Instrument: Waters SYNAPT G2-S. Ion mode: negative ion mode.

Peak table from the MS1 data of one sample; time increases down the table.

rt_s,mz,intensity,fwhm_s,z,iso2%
724,768.705,1.7e2,33,-,-
724,791.758,1.5e2,31,-,-
724,827.787,1.2e2,28,-,-
729,558.801,5.9e2,40,-,-
729,246.038,3.6e2,91,-,-
729,364.860,3.0e2,31,-,-
729,560.801,2.8e2,60,-,-
732,722.780,6.1e2,64,-,-
732,490.814,4.5e2,31,-,-
732,233.154,2.9e2,33,-,-
732,805.738,2.3e2,133,-,-
732,794.787,2.0e2,36,-,-
737,654.785,4.9e2,20,-,-
737,842.769,3.7e2,96,-,-
737,779.743,2.0e2,36,-,-
737,194.045,1.9e2,31,-,-
737,808.809,1.6e2,25,-,-
737,206.897,1.6e2,20,-,-
740,628.789,3.6e2,35,-,-
740,501.850,2.6e2,41,-,-
740,826.728,2.3e2,41,-,-
740,173.082,2.2e2,60,-,-
740,792.763,2.1e2,69,-,-
740,658.731,2.0e2,51,-,-
744,773.804,2.0e2,69,-,-
744,165.041,2.0e2,56,-,-
744,323.183,1.8e2,25,-,-
744,167.033,1.7e2,41,-,-
749,137.025,3.1e2,180,-,-
749,195.065,2.1e2,51,-,-
749,187.023,1.7e2,32,-,-
752,157.012,8.2e2,152,-,-
752,196.024,3.7e2,88,-,-
752,179.056,3.2e2,79,-,-
752,726.728,2.9e2,53,-,-
752,644.761,2.8e2,116,-,-
752,673.860,1.9e2,43,-,-
757,738.758,3.5e2,43,-,-
757,349.014,2.7e2,33,-,-
757,684.741,2.4e2,45,-,-
757,642.752,2.0e2,41,-,-
760,321.209,1.1e3,36,-,-
760,425.257,4.6e2,44,1,-
760,138.020,3.4e2,99,-,-
760,838.726,3.0e2,40,-,-
760,337.205,2.6e2,63,-,-
760,132.900,2.4e2,76,-,-
760,129.929,1.9e2,28,-,-
760,781.774,1.8e2,40,-,-
760,814.678,1.7e2,23,-,-
760,150.056,1.7e2,28,-,-
760,494.816,1.6e2,28,-,-
760,528.895,1.5e2,48,-,-
765,165.979,4.1e2,64,-,-
765,586.806,3.7e2,60,-,-
765,721.773,3.7e2,36,-,-
765,836.693,2.7e2,48,-,-
765,360.972,2.7e2,63,-,-
765,836.760,2.7e2,40,-,-
765,422.826,2.3e2,53,-,-
765,408.849,2.1e2,64,-,-
765,224.999,2.0e2,23,-,-
765,236.960,1.9e2,60,-,-
765,818.743,1.2e2,36,-,-
768,379.155,9.6e2,56,-,-
768,712.748,4.4e2,73,-,-
768,338.865,4.2e2,155,-,-
768,377.160,3.4e2,16,-,-
768,602.777,2.2e2,25,-,-
768,838.685,1.9e2,32,-,-
772,364.868,6.0e2,48,-,-
772,351.221,4.4e2,33,-,-
772,491.357,4.1e2,89,-,-
772,392.874,3.5e2,64,-,-
772,808.737,2.4e2,69,-,-
772,341.006,2.4e2,28,-,-
772,353.199,2.3e2,84,-,-
772,233.971,2.2e2,45,-,-
772,225.054,1.9e2,48,-,-
772,724.770,1.2e2,32,-,-
777,144.045,3.0e2,76,-,-
777,185.007,2.9e2,124,-,-
777,121.030,2.9e2,124,-,-
777,712.754,2.4e2,23,-,-
780,213.015,7.5e2,145,-,-
780,212.910,5.4e2,43,-,-
780,642.763,4.3e2,71,-,-
780,256.903,2.8e2,147,-,-
780,183.009,2.1e2,48,-,-
785,340.862,3.1e2,40,-,-
785,779.732,2.3e2,45,-,-
788,128.960,6.0e2,172,-,-
788,553.858,4.4e2,73,-,-
788,796.709,4.2e2,32,-,-
788,584.793,2.9e2,45,-,-
788,644.754,2.5e2,28,-,-
793,432.855,1.1e3,48,-,-
793,196.947,9.4e2,136,-,-
793,738.750,5.8e2,35,-,-
793,265.950,5.2e2,20,-,-
793,586.800,4.0e2,28,-,-
793,726.720,3.8e2,84,-,-
793,125.929,3.5e2,20,-,-
793,838.734,3.2e2,32,-,-
797,280.907,1.2e3,32,-,-
797,334.920,1.2e3,28,-,-
797,762.761,1.1e3,28,-,-
797,638.817,1.0e3,15,-,-
797,773.793,1.0e3,15,-,-
797,820.711,9.5e2,28,-,-
797,848.765,9.1e2,23,1,-
797,594.840,9.1e2,28,-,-
797,710.747,8.4e2,12,-,-
797,668.763,7.9e2,61,-,-
797,626.788,7.8e2,35,-,-
797,333.925,7.5e2,28,-,-
797,516.817,7.2e2,68,-,-
797,752.723,6.0e2,25,-,-
797,502.842,5.7e2,15,-,-
797,764.800,5.4e2,15,-,-
797,418.881,5.0e2,88,-,-
797,145.925,4.9e2,15,-,-
797,265.938,4.8e2,12,-,-
797,339.200,4.5e2,28,-,-
797,780.780,4.1e2,15,-,-
797,839.734,4.1e2,15,-,-
797,794.710,4.0e2,23,-,-
797,822.757,4.0e2,35,-,-
797,485.882,3.3e2,35,-,-
797,820.788,2.7e2,15,-,-
797,145.949,2.6e2,23,-,-
797,313.174,2.5e2,52,-,-
797,469.280,2.4e2,20,-,-
805,114.989,1.0e3,20,-,-
805,458.859,7.6e2,20,-,-
809,149.995,9.4e2,40,-,-
809,135.970,8.5e2,28,-,-
809,340.834,6.4e2,20,-,-
809,136.862,6.4e2,28,-,-
809,287.888,5.9e2,16,-,-
809,102.971,5.7e2,16,-,-
809,326.903,4.8e2,20,-,-
809,235.908,4.4e2,16,-,-
813,184.876,1.1e3,13,-,-
813,288.618,1.0e3,16,-,-
817,168.989,1.0e3,28,-,-
817,240.909,9.1e2,44,-,-
817,224.061,7.4e2,20,-,-
817,268.868,7.3e2,20,-,-
817,229.874,6.7e2,44,-,-
817,258.916,5.5e2,44,-,-
817,265.827,4.7e2,20,-,-
817,246.074,4.3e2,16,-,-
821,323.855,8.1e2,33,-,-
821,217.862,5.2e2,28,-,-
821,443.829,5.0e2,20,-,-
821,166.910,5.0e2,48,-,-
821,330.838,3.6e2,25,-,-
821,247.894,3.2e2,28,-,-
821,342.824,3.1e2,36,-,-
821,250.840,2.6e2,36,-,-
821,490.805,2.2e2,56,-,-
821,537.771,1.9e2,36,-,-
821,514.790,1.8e2,41,-,-
825,291.883,1.1e3,52,-,-
825,350.857,9.7e2,33,-,-
825,294.829,8.8e2,40,-,-
825,149.908,8.8e2,52,-,-
825,135.902,8.6e2,28,-,-
825,233.930,8.3e2,28,-,-
825,391.844,8.0e2,28,-,-
825,605.754,7.2e2,33,-,-
825,117.936,7.0e2,33,-,-
825,463.764,6.5e2,15,-,-
825,359.870,6.3e2,31,-,-
825,206.973,6.3e2,48,-,-
825,407.813,6.2e2,25,-,-
825,469.783,5.8e2,16,-,-
825,482.810,5.7e2,25,-,-
825,395.779,5.2e2,31,-,-
825,196.921,4.1e2,40,-,-
825,285.908,3.5e2,44,-,-
825,618.785,3.5e2,40,-,-
825,475.803,3.3e2,28,-,-
825,576.756,3.2e2,33,-,-
825,511.849,2.6e2,43,-,-
825,529.794,2.6e2,48,-,-
825,369.861,2.4e2,41,-,-
828,488.825,1.0e3,33,1,-
828,143.935,9.3e2,33,-,-
828,240.903,9.2e2,56,-,-
828,161.925,7.8e2,40,-,-
828,278.853,7.3e2,33,-,-
828,218.867,7.0e2,25,-,-
828,225.896,5.3e2,28,-,-
828,550.796,4.5e2,23,-,-
828,418.845,4.5e2,36,-,-
828,624.801,4.5e2,35,-,-
828,279.858,4.3e2,23,-,-
828,190.873,4.2e2,25,-,-
